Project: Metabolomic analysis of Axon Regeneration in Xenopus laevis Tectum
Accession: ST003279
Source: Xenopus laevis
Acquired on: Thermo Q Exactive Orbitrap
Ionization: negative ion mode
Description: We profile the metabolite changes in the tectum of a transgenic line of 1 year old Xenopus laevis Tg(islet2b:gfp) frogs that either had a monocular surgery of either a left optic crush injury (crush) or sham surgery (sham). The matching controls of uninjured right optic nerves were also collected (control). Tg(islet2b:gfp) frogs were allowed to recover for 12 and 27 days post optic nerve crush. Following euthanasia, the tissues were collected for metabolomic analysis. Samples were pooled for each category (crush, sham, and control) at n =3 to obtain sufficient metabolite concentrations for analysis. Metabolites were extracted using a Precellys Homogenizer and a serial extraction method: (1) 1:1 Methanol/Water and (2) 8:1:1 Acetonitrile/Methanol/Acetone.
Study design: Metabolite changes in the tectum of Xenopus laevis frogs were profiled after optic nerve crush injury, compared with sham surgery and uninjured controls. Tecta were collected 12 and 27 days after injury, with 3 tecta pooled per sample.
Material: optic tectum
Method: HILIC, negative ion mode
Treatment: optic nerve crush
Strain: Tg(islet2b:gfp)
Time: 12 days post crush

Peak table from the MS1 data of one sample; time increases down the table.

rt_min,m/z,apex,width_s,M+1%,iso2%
4.27,224.983,1.1e4,7,-,-
4.29,194.103,4.6e4,8,-,-
4.29,252.109,2.7e4,15,-,-
4.29,423.208,2.4e4,7,-,-
4.29,594.322,1.4e4,10,-,-
4.29,121.003,1.4e4,7,-,-
4.29,395.176,1.3e4,19,-,-
4.29,197.795,1.2e4,26,-,-
4.29,182.022,1.1e4,23,-,-
4.29,569.272,1.1e4,18,-,-
4.29,425.204,9.9e3,10,-,-
4.29,197.777,9.3e3,12,-,-
4.29,275.824,8.9e3,16,-,-
4.29,199.812,8.4e3,16,-,-
4.29,168.875,6.6e3,14,-,-
4.29,195.831,5.3e3,15,-,-
4.36,105.018,5.4e4,6,-,-
4.36,92.927,2.6e4,4,-,-
4.36,102.956,2.6e4,5,-,-
4.36,104.953,7.7e3,20,-,-
4.36,87.723,6.9e3,7,-,-
4.37,174.045,1.0e5,7,6,57
4.37,259.816,8.3e4,6,-,-
4.37,197.804,8.0e4,4,-,-
4.37,173.084,7.6e4,6,-,-
4.37,194.103,7.4e4,8,8,-
4.37,172.084,6.6e4,6,-,-
4.37,184.074,6.3e4,5,-,-
4.37,165.000,5.8e4,9,-,-
4.37,138.859,5.5e4,5,-,-
4.37,180.972,2.8e4,5,-,-
4.37,232.109,2.7e4,4,-,-
4.37,260.141,2.4e4,9,-,-
4.37,231.931,2.0e4,6,-,-
4.37,197.835,2.0e4,8,-,-
4.37,391.189,2.0e4,5,-,-
4.37,195.819,1.7e4,13,-,-
4.37,789.482,1.7e4,4,-,-
4.37,195.837,1.6e4,6,-,-
4.37,201.122,1.5e4,10,-,-
4.37,210.071,1.5e4,8,-,-
4.37,87.719,1.4e4,4,-,-
4.37,145.941,1.4e4,6,-,-
4.37,197.733,1.3e4,12,-,-
4.37,87.720,1.3e4,4,-,-
4.37,178.039,1.3e4,8,-,-
4.37,195.737,9.8e3,12,-,-
4.37,91.876,8.8e3,14,-,-
4.37,424.211,8.0e3,14,-,-
4.37,206.843,7.6e3,4,-,-
4.37,208.987,6.2e3,15,-,-
4.37,135.912,6.2e3,15,-,-
4.37,151.025,5.8e3,9,-,-
4.39,166.832,1.0e5,10,-,-
4.39,156.056,2.7e4,8,-,-
4.39,172.095,1.3e4,15,-,-
4.39,157.870,1.1e4,5,-,-
4.39,181.838,8.2e3,17,-,-
4.39,789.470,6.2e3,13,-,-
4.41,195.803,1.9e4,8,-,-
4.41,186.071,1.7e4,9,-,-
4.41,91.000,9.7e3,8,-,-
4.41,172.148,7.7e3,9,-,-
4.41,422.230,5.8e3,17,-,-
4.43,91.005,2.1e4,4,-,-
4.43,91.012,6.4e3,8,-,-
4.43,249.099,6.0e3,10,-,-
4.43,213.982,5.6e3,13,-,-
4.44,112.982,1.2e4,17,-,-
4.44,245.989,5.8e3,6,-,-
4.44,75.007,5.2e3,15,-,-
4.48,311.169,7.0e3,25,-,-
4.48,263.115,5.0e3,5,-,-
4.53,223.849,6.8e4,4,-,-
4.53,105.018,5.5e4,7,-,-
4.53,189.931,5.0e4,15,-,-
4.53,182.896,4.3e4,4,-,-
4.53,157.862,2.2e4,3,-,-
4.53,157.872,2.1e4,6,-,-
4.53,191.855,1.8e4,4,-,-
4.53,174.864,1.6e4,4,-,-
4.53,238.858,1.5e4,19,-,-
4.53,192.928,1.2e4,19,-,-
4.53,159.859,1.2e4,17,-,-
4.53,213.803,8.4e3,4,-,-
4.53,178.904,7.7e3,21,-,-
4.53,178.815,7.6e3,12,-,-
4.53,211.806,5.7e3,5,-,-
4.55,162.842,2.5e4,10,-,-
4.55,316.948,1.6e4,8,-,-
4.58,144.991,2.4e4,13,-,-
4.58,167.835,4.9e3,15,-,-
4.60,173.084,6.9e4,4,-,-
4.60,199.799,4.7e4,4,-,-
4.60,189.931,4.6e4,4,-,-
4.60,179.841,3.5e4,6,-,-
4.60,157.872,2.7e4,9,-,-
4.60,156.056,2.6e4,6,-,-
4.60,258.819,2.3e4,6,-,-
4.60,107.993,2.1e4,41,-,-
4.60,186.071,2.1e4,6,-,-
4.60,159.869,1.7e4,6,-,-
4.60,170.944,1.0e4,8,-,-
4.60,273.827,7.4e3,14,-,-
4.60,212.068,6.1e3,12,-,-
4.62,259.817,1.0e5,5,-,-
4.62,174.045,8.5e4,4,-,-
4.62,105.018,6.6e4,5,-,-
4.62,176.042,5.4e4,6,-,-
4.62,223.849,5.4e4,5,-,-
4.62,92.927,5.3e4,4,-,-
4.62,184.074,4.6e4,6,-,-
4.62,102.956,4.3e4,4,-,-
4.62,174.955,4.2e4,7,-,-
4.62,180.973,3.9e4,5,-,-
4.62,128.959,3.6e4,5,-,-
4.62,203.844,3.3e4,5,-,-
4.62,94.924,2.8e4,5,-,-
4.62,256.822,2.2e4,6,-,-
4.62,253.827,2.1e4,12,-,-
4.62,164.927,2.0e4,5,-,-
4.62,157.870,1.9e4,9,-,-
4.62,181.899,1.7e4,10,-,-
4.62,208.837,1.6e4,5,-,-
4.62,201.122,1.6e4,8,-,-
4.62,110.999,1.5e4,10,-,-
4.62,108.901,1.4e4,5,-,-
4.62,208.934,1.4e4,8,-,-
4.62,96.959,1.3e4,3,-,-
4.62,154.898,1.3e4,7,-,-
4.62,261.813,1.2e4,7,-,-
4.62,118.004,1.1e4,16,-,-
4.62,220.814,1.1e4,24,-,-
4.62,131.989,1.0e4,3,-,-
4.62,131.035,9.8e3,7,-,-
4.62,148.952,8.2e3,9,-,-
4.62,142.896,8.0e3,42,-,-
4.62,199.833,7.6e3,10,-,-
4.62,87.716,6.8e3,12,-,-
4.62,116.003,6.4e3,15,-,-
4.62,199.775,6.0e3,12,-,-
4.62,231.071,5.6e3,9,-,-
4.62,277.131,4.9e3,8,-,-
4.64,138.859,8.5e4,7,-,-
4.64,155.873,6.5e4,14,-,-
4.64,179.841,5.3e4,3,-,-
4.64,177.844,5.3e4,5,-,-
4.64,125.899,5.2e4,10,-,-
4.64,386.075,4.5e4,16,-,-
4.64,169.873,4.4e4,5,-,-
4.64,179.902,3.8e4,14,-,-
4.64,382.164,3.8e4,7,18,-
4.64,161.849,3.3e4,5,-,-
4.64,174.094,3.1e4,9,-,-
4.64,171.870,3.0e4,7,-,-
4.64,146.938,2.9e4,6,-,-
4.64,307.961,2.8e4,6,-,-
4.64,163.846,2.7e4,6,-,-
4.64,136.909,2.4e4,5,-,-
4.64,135.970,2.2e4,14,-,-
4.64,224.077,2.1e4,6,-,-
4.64,127.896,2.1e4,9,-,-
4.64,211.831,1.8e4,5,-,-
4.64,300.097,1.8e4,9,-,-
4.64,174.864,1.6e4,19,-,-
4.64,128.877,1.6e4,5,-,-
4.64,125.872,1.5e4,6,-,-
4.64,105.959,1.4e4,27,-,-
4.64,153.991,1.4e4,6,-,-
4.64,181.838,1.3e4,5,-,-
4.64,217.865,1.1e4,13,-,-
4.64,165.843,1.1e4,12,-,-
4.64,164.832,1.1e4,9,-,-
4.64,199.835,9.3e3,19,-,-
4.64,87.716,8.4e3,6,-,-
4.64,249.099,8.4e3,16,-,-
4.64,243.755,8.3e3,14,-,-
4.64,297.869,7.5e3,13,-,-
4.64,119.946,7.4e3,15,-,-
4.64,140.912,7.0e3,8,-,-
4.64,260.816,6.3e3,5,-,-
4.64,164.899,5.1e3,7,-,-
4.65,497.727,6.9e4,14,-,-
4.65,189.931,5.9e4,3,-,-
4.65,223.798,5.3e4,6,22,60
4.65,221.800,4.8e4,9,-,-
4.65,125.898,4.4e4,10,-,-
4.65,305.964,4.3e4,6,-,-
4.65,501.721,3.9e4,15,-,-
4.65,235.926,3.3e4,35,-,-
4.65,495.730,3.0e4,13,-,-
4.65,126.880,3.0e4,6,-,-
4.65,236.087,2.3e4,21,-,-
4.65,197.837,2.2e4,6,-,-
4.65,249.942,1.8e4,10,-,-
4.65,309.959,1.6e4,6,-,-
4.65,503.718,1.6e4,13,-,-
4.65,87.719,1.6e4,4,-,-
4.65,240.855,1.5e4,10,-,-
4.65,241.758,1.4e4,7,-,-
